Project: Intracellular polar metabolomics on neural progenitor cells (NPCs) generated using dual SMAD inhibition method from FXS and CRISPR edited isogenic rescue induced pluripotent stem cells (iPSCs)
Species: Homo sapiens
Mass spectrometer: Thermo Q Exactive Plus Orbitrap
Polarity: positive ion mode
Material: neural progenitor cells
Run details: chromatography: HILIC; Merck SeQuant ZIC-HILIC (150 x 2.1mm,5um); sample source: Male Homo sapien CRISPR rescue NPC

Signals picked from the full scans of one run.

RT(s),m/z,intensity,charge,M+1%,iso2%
125,553.337,2.5e6,2,56,-
125,575.350,1.6e6,2,59,-
125,133.086,1.1e6,-,-,-
125,511.327,7.6e5,2,62,-
125,241.178,6.7e5,-,-,-
127,103.076,1.6e7,1,6,-
127,487.298,8.9e6,2,47,-
127,509.311,6.5e6,2,47,-
127,531.324,3.8e6,2,54,-
127,423.274,2.0e6,2,56,-
127,268.211,1.6e6,-,-,-
127,502.292,1.1e6,1,22,-
127,872.540,1.1e6,-,-,-
127,191.128,1.0e6,-,-,-
127,241.164,7.1e5,-,-,-
128,465.285,1.0e7,2,45,-
128,912.535,3.3e6,1,43,-
128,445.288,2.0e6,2,48,-
128,467.301,1.8e6,2,44,-
128,956.561,1.6e6,1,51,-
128,489.314,1.2e6,2,60,-
128,616.716,7.7e5,-,-,-
128,86.941,7.0e5,-,-,-
128,916.566,6.9e5,-,-,-
128,82.105,6.4e5,-,-,-
128,74.767,6.2e5,-,-,-
130,443.272,1.0e7,2,44,-
130,421.259,7.8e6,2,42,-
130,780.457,6.0e6,1,38,-
130,824.483,5.2e6,1,42,-
130,399.246,4.8e6,2,45,-
130,868.509,4.4e6,1,48,-
130,784.486,2.3e6,1,36,-
130,401.261,1.9e6,2,41,-
130,390.732,1.3e6,2,37,-
130,412.745,1.3e6,2,42,-
130,377.232,1.2e6,2,27,-
130,434.758,1.2e6,2,49,-
130,659.739,1.1e6,-,-,-
130,379.248,9.4e5,2,54,-
130,79.659,9.3e5,-,-,-
130,513.988,8.4e5,-,-,-
130,741.465,7.6e5,-,-,-
130,368.719,7.3e5,-,-,-
130,84.551,7.2e5,-,-,-
131,804.486,1.5e7,2,80,-
131,557.011,9.9e6,3,83,-
131,527.660,9.8e6,3,72,-
131,542.336,9.4e6,3,84,-
131,826.499,9.1e6,2,79,-
131,571.686,8.3e6,3,98,-
131,736.431,4.9e6,1,43,-
131,601.037,4.8e6,3,93,-
131,870.524,4.2e6,2,75,-
131,692.405,4.0e6,1,30,-
131,616.047,3.4e6,-,-,-
131,648.379,2.3e6,1,37,-
131,696.434,2.2e6,1,31,-
131,892.538,2.1e6,2,102,-
131,616.381,1.5e6,-,-,-
131,652.409,1.4e6,1,32,-
131,762.466,1.0e6,-,-,-
131,496.339,8.5e5,-,-,-
131,456.772,7.8e5,2,47,-
131,536.995,7.5e5,3,79,-
131,936.564,7.4e5,2,93,-
131,551.336,7.1e5,3,102,-
131,89.387,6.4e5,-,-,-
133,716.434,3.8e7,2,70,-
133,738.447,3.4e7,2,70,-
133,760.460,2.8e7,2,76,-
133,782.473,2.0e7,2,79,-
133,586.362,6.9e6,3,106,-
133,848.512,5.1e6,2,113,-
133,498.309,3.9e6,3,71,-
133,630.388,2.7e6,3,74,-
133,79.603,1.9e6,-,-,-
133,645.063,1.8e6,3,67,-
133,82.049,1.7e6,-,-,-
133,914.549,1.7e6,2,67,-
133,84.495,1.3e6,-,-,-
133,82.105,1.1e6,-,-,-
133,608.384,1.1e6,1,24,-
133,566.011,8.5e5,-,-,-
133,522.319,8.0e5,-,-,-
133,86.997,7.5e5,-,-,-
133,564.359,7.5e5,-,-,-
133,729.933,7.0e5,-,-,-
133,484.303,6.4e5,-,-,-
134,512.985,6.0e6,3,80,-
134,507.309,9.0e5,3,98,-
134,270.191,9.0e5,-,-,-
134,660.073,8.2e5,-,-,-
134,468.959,7.2e5,3,89,-
134,520.332,7.1e5,-,-,-
135,672.408,4.2e7,2,68,-
135,694.421,4.2e7,2,69,-
135,650.395,4.1e7,2,63,-
135,628.382,3.6e7,2,66,-
135,606.369,3.1e7,2,56,-
135,615.712,3.2e6,-,-,-
135,74.712,2.2e6,-,-,-
135,77.157,2.2e6,-,-,-
135,72.266,2.1e6,-,-,-
135,483.634,1.9e6,3,62,-
135,74.767,1.4e6,-,-,-
135,77.213,1.4e6,-,-,-
135,72.321,1.3e6,-,-,-
135,575.842,1.3e6,2,37,-
135,641.882,1.3e6,2,77,-
135,553.828,1.2e6,2,66,-
135,663.895,1.2e6,2,68,-
135,604.353,1.2e6,1,34,-
135,253.164,1.1e6,-,-,-
135,560.327,7.7e5,-,-,-
135,77.157,6.3e5,-,-,-
137,584.356,2.2e7,2,58,-
137,562.343,1.5e7,2,56,-
137,209.138,1.5e7,1,9,-
137,540.330,9.2e6,2,61,-
137,518.317,6.3e6,2,43,-
137,496.303,3.1e6,2,56,-
137,226.165,2.0e6,-,-,-
137,474.290,1.7e6,2,48,-
137,597.855,1.6e6,2,43,-
137,619.868,1.3e6,2,54,-
137,521.985,1.0e6,-,-,-
137,531.816,8.6e5,2,59,-
138,536.660,1.2e6,-,-,-
138,432.280,9.4e5,1,25,-
138,685.907,6.4e5,2,80,-
140,476.306,7.5e5,1,30,-
141,165.112,7.8e6,1,7,-
141,182.139,7.2e5,-,-,-
141,753.793,6.2e5,3,84,-
145,302.196,8.8e5,-,-,-
145,192.159,6.5e5,-,-,-
148,168.069,1.7e6,-,-,-
150,195.122,1.2e6,-,-,-
151,125.071,2.3e6,-,-,-
154,114.091,1.5e7,1,6,-
154,122.081,1.0e7,-,-,-
154,88.076,4.8e6,-,-,-
154,130.159,8.9e5,-,-,-
155,360.362,1.9e7,1,27,4
155,119.090,7.0e5,-,-,-
157,168.069,1.8e6,-,-,-
157,104.071,1.6e6,-,-,-
160,453.209,6.5e5,-,-,-
161,88.076,4.7e6,-,-,-
161,104.107,4.5e6,-,-,-
161,125.071,2.3e6,1,9,-
164,332.330,6.7e7,1,25,3
164,168.069,2.4e6,-,-,-
164,126.055,9.0e5,-,-,-
171,151.096,6.7e5,-,-,-
178,304.299,1.2e7,1,22,2
178,88.076,4.6e6,-,-,-
178,344.227,1.4e6,1,16,-
178,388.253,1.2e6,-,-,-
178,365.156,1.0e6,1,17,-
178,300.201,9.1e5,1,12,-
178,409.183,8.6e5,-,-,-
187,202.180,1.0e6,1,12,-
190,126.055,1.1e6,-,-,-
191,123.055,1.2e7,1,7,-
191,239.148,1.6e6,1,12,-
193,88.076,4.7e6,-,-,-
197,91.055,8.3e5,1,11,-
198,283.175,1.1e6,-,-,-
198,321.130,1.0e6,1,12,-
198,167.093,9.4e5,-,-,-
200,179.126,4.7e6,1,5,-
203,104.071,1.6e6,-,-,-
203,91.055,8.7e5,-,-,-
204,178.122,3.8e7,-,-,-
213,126.055,1.4e6,-,-,-
213,246.170,1.1e6,1,15,-
214,125.071,2.2e6,-,-,-
214,277.104,8.5e5,1,11,-
218,121.040,7.7e5,-,-,-
223,134.060,9.9e5,1,11,-
224,170.081,3.4e7,1,9,-
224,152.070,5.2e6,1,8,-
224,126.055,1.3e6,-,-,-
226,271.074,4.2e6,1,11,4
226,90.092,1.0e6,-,-,-
226,95.061,8.5e5,-,-,-
230,168.065,7.1e5,1,11,-
231,150.055,8.5e5,1,10,-
236,74.097,2.5e6,-,-,-
240,232.154,2.1e7,1,13,1
240,125.071,2.1e6,-,-,-
240,113.107,1.7e6,-,-,-
241,150.112,1.1e6,1,8,-
247,125.071,2.3e6,-,-,-
249,88.076,5.0e6,-,-,-
252,90.092,1.4e6,-,-,-
253,104.107,7.2e6,-,-,-
253,168.069,3.6e6,-,-,-
